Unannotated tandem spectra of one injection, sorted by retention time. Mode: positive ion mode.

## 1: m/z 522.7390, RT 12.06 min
520.574:1.00,333.969:0.79,439.510:0.78,242.259:0.75,387.166:0.75,456.827:0.75,282.311:0.72,456.294:0.72,252.878:0.69,395.186:0.69

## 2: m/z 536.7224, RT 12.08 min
265.960:1.00,362.922:0.64,284.292:0.59,226.949:0.44,494.531:0.36,354.316:0.34,354.369:0.33,122.096:0.33,404.907:0.33,336.933:0.31

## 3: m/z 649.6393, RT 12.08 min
647.449:1.00,379.920:0.27,177.051:0.18,477.313:0.16,226.951:0.16,537.340:0.16,590.436:0.15,158.963:0.14,362.931:0.14,390.248:0.12

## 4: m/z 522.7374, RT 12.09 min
520.571:1.00,213.119:0.52,416.370:0.49,434.244:0.47,454.201:0.47,519.125:0.46,520.818:0.45,520.346:0.44,520.631:0.44,189.086:0.43

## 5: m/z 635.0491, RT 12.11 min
362.927:1.00,226.949:0.76,430.912:0.75,158.963:0.69,498.897:0.30,569.314:0.22,283.253:0.16,294.934:0.14,265.960:0.13,633.497:0.13

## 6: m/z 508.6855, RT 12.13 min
256.263:1.00,284.290:0.87,441.293:0.76,506.332:0.51,453.782:0.47,284.209:0.42,169.210:0.40,298.309:0.40,439.268:0.40,491.324:0.40

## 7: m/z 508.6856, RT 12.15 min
284.295:1.00,256.263:0.90,441.213:0.45,441.311:0.39,338.149:0.36,256.299:0.34,102.086:0.32,298.325:0.32,155.068:0.31,189.092:0.31

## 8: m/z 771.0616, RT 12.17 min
430.914:1.00,226.950:0.95,498.899:0.66,706.628:0.61,566.887:0.49,362.925:0.33,158.963:0.24,634.877:0.23,707.631:0.20,227.954:0.16

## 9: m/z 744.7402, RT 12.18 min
251.094:1.00,687.483:0.61,226.951:0.56,308.141:0.48,474.269:0.46,158.961:0.44,353.238:0.39,575.360:0.39,685.531:0.37,684.512:0.35

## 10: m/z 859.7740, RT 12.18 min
226.950:1.00,441.289:0.35,362.932:0.32,265.960:0.30,158.965:0.29,430.909:0.28,129.997:0.28,566.943:0.25,130.160:0.24,857.530:0.23

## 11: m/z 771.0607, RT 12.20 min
226.949:1.00,430.920:0.60,498.902:0.55,634.877:0.43,566.884:0.35,706.626:0.32,158.961:0.30,707.636:0.23,702.848:0.20,362.929:0.17

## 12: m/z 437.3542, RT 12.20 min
435.296:1.00,184.883:0.70,300.969:0.60,225.868:0.57,226.964:0.52,435.219:0.47,172.119:0.47,158.965:0.45,434.751:0.43,126.064:0.42

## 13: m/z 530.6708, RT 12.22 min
226.949:1.00,158.964:0.43,528.541:0.42,287.153:0.38,472.329:0.36,325.058:0.33,216.101:0.33,166.087:0.32,463.201:0.31,265.970:0.29

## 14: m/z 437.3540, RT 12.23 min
434.288:1.00,435.226:0.86,435.190:0.83,435.297:0.75,399.254:0.69,198.187:0.66,263.152:0.66,432.914:0.66,435.344:0.65,293.171:0.63

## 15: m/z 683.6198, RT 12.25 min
613.340:1.00,265.954:0.99,282.271:0.93,681.382:0.89,362.993:0.85,666.647:0.84,461.048:0.74,224.920:0.70,643.863:0.70,150.125:0.64

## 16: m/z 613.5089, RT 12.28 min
108.081:1.00,255.229:0.44,441.267:0.40,610.403:0.39,158.973:0.36,611.407:0.36,122.094:0.34,611.440:0.31,611.918:0.31,403.136:0.30

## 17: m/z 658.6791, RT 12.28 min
225.073:1.00,549.337:0.71,601.440:0.65,489.324:0.52,122.095:0.47,602.447:0.45,656.481:0.38,179.069:0.30,207.064:0.30,550.340:0.27

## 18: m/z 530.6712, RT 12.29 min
226.951:1.00,158.964:0.47,325.066:0.25,528.296:0.23,528.453:0.23,455.308:0.20,362.920:0.20,527.293:0.20,528.534:0.18,261.052:0.17

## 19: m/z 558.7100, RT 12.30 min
226.947:1.00,517.509:0.86,352.891:0.83,256.974:0.73,516.508:0.73,290.239:0.69,276.199:0.67,254.992:0.62,353.052:0.59,371.172:0.58

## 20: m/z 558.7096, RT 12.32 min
556.554:1.00,427.187:0.83,509.258:0.83,232.091:0.77,129.983:0.73,218.104:0.73,235.969:0.72,349.174:0.72,485.243:0.72,524.353:0.72

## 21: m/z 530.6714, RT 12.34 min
226.952:1.00,527.294:0.95,430.912:0.50,158.964:0.47,463.777:0.47,122.097:0.46,243.956:0.45,528.395:0.43,371.238:0.41,391.902:0.39

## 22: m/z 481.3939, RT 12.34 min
441.298:1.00,479.239:0.81,226.949:0.68,478.304:0.65,438.467:0.61,462.496:0.58,311.135:0.52,150.021:0.51,277.222:0.48,362.935:0.47

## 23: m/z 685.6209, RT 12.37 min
683.435:1.00,226.951:0.14,264.267:0.10,355.210:0.09,401.936:0.09,282.280:0.08,669.497:0.07,682.674:0.07,270.977:0.06,271.163:0.06

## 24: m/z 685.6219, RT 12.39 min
683.434:1.00,226.951:0.14,150.124:0.11,129.988:0.09,683.635:0.08,158.961:0.07,496.265:0.07,257.103:0.06,619.524:0.06,682.601:0.06

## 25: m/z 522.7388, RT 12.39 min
520.577:1.00,320.863:0.82,519.562:0.72,254.281:0.64,455.314:0.64,521.231:0.61,301.132:0.59,317.906:0.58,158.968:0.54,239.048:0.53

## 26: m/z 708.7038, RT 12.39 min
495.265:1.00,663.454:0.79,551.327:0.48,496.270:0.42,439.204:0.41,664.457:0.34,552.331:0.28,607.387:0.25,706.635:0.22,383.138:0.13

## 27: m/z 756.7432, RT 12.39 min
226.946:1.00,303.138:0.93,696.503:0.92,320.149:0.83,302.142:0.63,472.270:0.59,488.866:0.51,362.931:0.48,685.432:0.48,645.414:0.46

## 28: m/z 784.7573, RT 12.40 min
122.095:1.00,781.524:0.15,107.073:0.12,123.096:0.11,663.467:0.11,495.268:0.10,498.901:0.08,782.634:0.08,515.906:0.07,107.147:0.07

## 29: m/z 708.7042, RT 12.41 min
663.615:1.00,495.385:0.83,551.461:0.49,664.617:0.42,496.389:0.27,439.310:0.24,552.465:0.23,607.537:0.15,665.620:0.14,706.800:0.14

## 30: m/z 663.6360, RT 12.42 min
661.623:1.00,439.311:0.52,495.383:0.40,225.131:0.29,227.006:0.27,363.023:0.20,607.538:0.19,549.483:0.16,496.386:0.15,383.235:0.13

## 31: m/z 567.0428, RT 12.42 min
227.005:1.00,363.014:0.54,431.019:0.37,158.999:0.30,295.003:0.16,565.467:0.15,530.670:0.14,364.023:0.13,530.458:0.09,534.462:0.09

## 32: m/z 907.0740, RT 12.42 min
227.006:1.00,903.794:0.44,245.156:0.28,635.017:0.22,703.036:0.19,771.024:0.17,431.023:0.14,159.002:0.14,904.776:0.13,243.144:0.13

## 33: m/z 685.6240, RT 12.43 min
683.767:1.00

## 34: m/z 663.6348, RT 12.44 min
495.507:1.00,439.419:0.71,496.512:0.43,608.694:0.28,383.325:0.28,440.421:0.27,607.686:0.26,551.599:0.24,661.791:0.23,227.058:0.19

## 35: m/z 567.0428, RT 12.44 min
227.062:1.00,159.039:0.78,363.103:0.72,431.126:0.39,295.078:0.35,535.087:0.11,120.062:0.11,529.572:0.11,161.105:0.10,564.609:0.10

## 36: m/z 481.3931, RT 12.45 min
479.487:1.00,349.360:0.97,347.343:0.76,159.035:0.75,244.062:0.73,478.488:0.73,227.060:0.71,411.428:0.71,389.398:0.68,478.761:0.64

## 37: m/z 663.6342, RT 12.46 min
495.387:1.00,439.311:0.69,607.544:0.42,440.314:0.40,496.391:0.40,383.233:0.32,608.543:0.28,551.459:0.20,661.626:0.16,552.464:0.14

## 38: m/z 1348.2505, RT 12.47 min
685.605:1.00,686.608:0.50,687.612:0.11,688.604:0.02,363.014:0.02,567.033:0.02,499.024:0.02,431.019:0.02,664.632:0.02,703.609:0.02

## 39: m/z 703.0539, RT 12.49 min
495.266:1.00,663.453:0.68,226.951:0.59,430.913:0.57,551.329:0.51,158.964:0.42,701.408:0.31,362.923:0.19,566.885:0.17,439.205:0.15

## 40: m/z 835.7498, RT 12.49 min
173.078:1.00,226.952:0.55,702.867:0.23,566.885:0.19,430.919:0.14,158.962:0.12,634.881:0.10,498.901:0.09,362.927:0.09,770.846:0.07

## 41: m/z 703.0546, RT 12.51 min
495.266:1.00,430.913:0.89,663.454:0.86,226.950:0.76,551.329:0.43,439.205:0.43,701.404:0.41,158.964:0.39,607.388:0.22,566.890:0.21

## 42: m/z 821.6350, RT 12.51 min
685.438:1.00,686.436:0.60,226.949:0.22,687.447:0.18,162.128:0.13,515.887:0.13,164.144:0.12,163.117:0.11,157.087:0.10,430.912:0.10

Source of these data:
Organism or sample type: Cyanobacteria
Acquired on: maXis
Preparation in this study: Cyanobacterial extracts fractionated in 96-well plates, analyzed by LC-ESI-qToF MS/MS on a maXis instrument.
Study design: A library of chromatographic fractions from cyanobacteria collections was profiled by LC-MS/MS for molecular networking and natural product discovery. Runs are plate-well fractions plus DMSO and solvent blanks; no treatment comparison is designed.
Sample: method: LC-ESI-qToF MS/MS, maXis
Data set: Cyanobacteria
